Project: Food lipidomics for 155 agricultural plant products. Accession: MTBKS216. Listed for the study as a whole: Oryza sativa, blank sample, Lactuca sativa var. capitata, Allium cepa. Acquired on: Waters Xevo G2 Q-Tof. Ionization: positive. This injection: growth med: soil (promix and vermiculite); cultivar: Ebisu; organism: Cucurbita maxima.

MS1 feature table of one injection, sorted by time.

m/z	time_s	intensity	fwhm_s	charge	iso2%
198.005	3	4.7e2	1	-	-
149.932	5	6.2e2	2	-	-
149.936	6	8.7e2	3	-	-
149.026	7	4.4e2	4	-	-
207.155	7	3.8e2	1	-	-
146.983	8	6.4e2	3	-	-
188.962	9	7.8e2	5	-	-
188.958	9	7.0e2	2	-	-
182.988	10	4.7e2	2	-	-
155.972	10	4.0e2	2	-	-
147.933	10	8.4e2	13	-	-
155.977	11	3.7e2	7	-	-
170.132	12	4.9e2	2	-	-
118.085	12	4.2e2	2	-	-
171.148	12	3.8e2	2	-	-
190.960	13	4.4e2	2	-	-
625.173	15	1.7e3	5	-	-
289.068	15	5.7e2	4	-	-
170.069	15	5.3e2	5	-	-
335.077	15	4.7e2	4	-	-
325.069	15	3.7e2	4	-	-
287.057	15	1.3e3	7	-	-
434.205	15	1.3e3	6	-	-
184.085	15	1.1e3	5	-	-
195.124	15	8.5e2	6	-	-
219.031	15	6.6e2	5	-	-
139.056	15	5.6e2	6	-	-
713.221	15	4.7e2	3	-	-
239.151	15	4.3e2	3	-	-
679.287	15	3.8e2	4	-	-
303.086	15	3.1e2	2	-	-
156.044	16	1.2e3	4	-	-
317.066	16	1.2e3	6	-	-
107.053	16	1.1e3	5	-	-
359.104	16	8.8e2	3	-	-
663.122	16	5.6e2	4	-	-
104.110	16	5.1e2	2	-	-
180.088	16	4.3e2	4	-	-
198.100	16	3.3e2	3	-	-
538.222	16	3.1e2	5	-	-
118.088	16	1.1e3	4	-	-
176.012	16	1.0e3	3	-	-
107.049	16	9.9e2	5	-	-
557.161	16	9.6e2	4	-	-
150.079	16	8.6e2	3	-	-
444.116	16	7.5e2	5	-	-
233.083	16	7.0e2	4	-	-
130.161	16	6.9e2	3	-	-
212.121	16	6.2e2	4	-	-
675.266	16	4.6e2	6	-	-
194.118	16	4.3e2	4	-	-
742.291	16	3.3e2	6	-	-
130.051	16	3.2e2	4	-	-
199.183	16	3.2e2	5	-	-
182.192	17	1.6e3	5	-	-
279.061	17	1.3e3	4	-	-
189.042	17	1.2e3	5	-	-
409.157	17	1.0e3	5	-	-
127.042	17	6.8e2	4	-	-
626.187	17	5.8e2	4	-	-
411.174	17	5.7e2	4	-	-
163.061	17	5.6e2	4	-	-
223.125	17	5.4e2	4	-	-
213.189	17	5.2e2	3	-	-
479.118	17	4.2e2	7	-	-
571.171	17	3.4e2	6	-	-
166.089	17	3.4e2	3	-	-
293.082	17	3.1e2	3	-	-
259.023	17	1.5e3	4	-	-
277.118	17	1.3e3	7	-	-
335.110	17	8.9e2	5	-	-
426.159	17	7.0e2	4	-	-
133.016	17	5.6e2	5	-	-
321.046	17	3.1e2	5	-	-
190.099	18	1.5e3	4	-	-
426.144	18	8.7e2	6	-	-
223.135	18	7.3e2	4	-	-
413.113	18	5.9e2	5	-	-
137.064	18	5.6e2	6	-	-
183.098	18	5.5e2	3	-	-
145.051	18	5.3e2	5	-	-
169.088	18	5.1e2	6	-	-
375.138	18	4.4e2	3	-	-
238.094	18	4.3e2	5	-	-
151.097	18	4.1e2	5	-	-
147.047	18	3.5e2	3	-	-
263.014	18	3.2e2	3	-	-
193.143	18	3.1e2	5	-	-
203.054	19	6.8e2	7	-	-
749.206	19	4.3e2	6	1	-
441.245	19	3.4e2	2	-	-
199.099	19	3.3e2	3	-	-
157.051	19	3.2e2	7	-	-
138.093	19	1.7e3	6	-	-
461.186	19	1.0e3	3	-	-
439.150	19	6.8e2	3	-	-
217.075	19	5.6e2	8	-	-
211.173	19	5.4e2	5	-	-
115.076	19	5.3e2	5	-	-
134.085	19	4.0e2	4	-	-
163.138	19	3.9e2	3	-	-
375.162	19	3.8e2	2	-	-
197.117	19	1.7e3	6	-	-
209.155	19	1.1e3	6	-	-
133.019	19	6.7e2	3	-	-
216.065	19	5.4e2	3	-	-
122.071	19	5.0e2	2	-	-
207.054	19	4.6e2	2	-	-
409.180	19	3.8e2	2	-	-
679.300	19	3.5e2	2	-	-
180.106	19	3.4e2	4	-	-
738.400	20	1.1e3	2	-	-
611.168	20	7.0e2	2	-	-
241.143	20	5.7e2	4	-	-
209.118	20	5.7e2	4	-	-
213.111	20	5.5e2	4	-	-
440.245	20	5.3e2	3	-	-
298.095	20	5.0e2	4	-	-
243.158	20	4.6e2	2	-	-
137.098	20	3.6e2	4	-	-
254.131	20	1.1e3	4	-	-
166.105	20	9.7e2	4	-	-
421.181	20	7.1e2	1	-	-
225.113	20	5.7e2	2	-	-
239.157	20	5.3e2	1	-	-
211.169	20	5.0e2	4	-	-
182.990	20	3.9e2	3	-	-
659.263	20	3.6e2	6	-	-
226.150	20	1.3e3	5	-	-
200.072	20	9.4e2	6	-	-
279.156	20	6.6e2	2	-	-
209.201	20	5.9e2	5	-	-
211.130	20	4.9e2	3	-	-
463.195	20	4.7e2	2	-	-
101.062	20	3.2e2	3	-	-
225.151	20	1.6e3	3	-	-
173.116	20	5.4e2	3	-	-
185.122	20	4.6e2	1	-	-
193.128	20	4.3e2	3	-	-
170.128	20	4.2e2	6	-	-
465.096	20	4.1e2	3	-	-
442.261	20	3.1e2	3	-	-
208.138	21	8.6e2	3	-	-
187.133	21	5.3e2	2	-	-
275.176	21	5.1e2	2	-	-
183.102	21	4.9e2	3	-	-
213.153	21	4.0e2	2	-	-
182.981	21	3.9e2	4	-	-
171.102	21	3.4e2	4	-	-
738.405	21	1.4e3	3	1	-
155.109	21	7.6e2	4	-	-
191.145	21	6.3e2	6	-	-
208.133	21	5.8e2	3	-	-
184.098	21	5.3e2	2	-	-
170.131	21	5.3e2	8	-	-
303.056	21	3.6e2	2	-	-
759.346	21	3.3e2	2	-	-
273.169	21	3.1e2	1	-	-
226.145	22	1.5e3	1	-	-
276.198	22	1.1e3	3	-	-
188.960	22	7.6e2	7	-	-
541.308	22	7.5e2	3	-	-
253.139	22	4.6e2	3	-	-
190.956	22	6.6e2	1	-	-
226.182	22	5.3e2	2	-	-
163.133	22	5.1e2	3	-	-
146.983	22	3.7e2	2	-	-
178.125	22	9.9e2	3	-	-
479.141	22	3.4e2	2	-	-
184.102	22	6.5e2	5	-	-
481.146	22	4.2e2	2	-	-
334.046	23	5.3e2	1	-	-
165.131	23	3.3e2	1	-	-
293.023	23	3.1e2	1	-	-
541.315	23	9.8e2	3	-	-
226.178	23	3.8e2	2	-	-
239.167	23	3.2e2	2	-	-
499.300	23	8.2e2	5	-	-
500.320	23	3.9e2	1	-	-
577.355	23	3.8e2	3	-	-
211.135	23	3.2e2	2	-	-
237.188	24	5.2e2	4	-	-
273.185	24	4.3e2	2	-	-
232.159	24	3.8e2	2	-	-
249.153	24	3.7e2	3	-	-
146.979	24	4.1e2	2	-	-
257.128	24	3.5e2	4	-	-
155.974	24	3.3e2	3	-	-
270.204	24	1.3e3	5	-	-
276.188	24	6.3e2	3	-	-
182.986	24	4.3e2	2	-	-
235.168	25	4.0e2	3	-	-
187.128	25	9.6e2	5	-	-
149.935	25	8.6e2	2	-	-
336.050	25	7.0e2	1	-	-
196.999	25	9.7e2	2	-	-
239.162	25	3.7e2	1	-	-
188.957	25	7.5e2	1	-	-
481.289	25	5.5e2	2	-	-
576.347	26	1.1e3	4	-	-
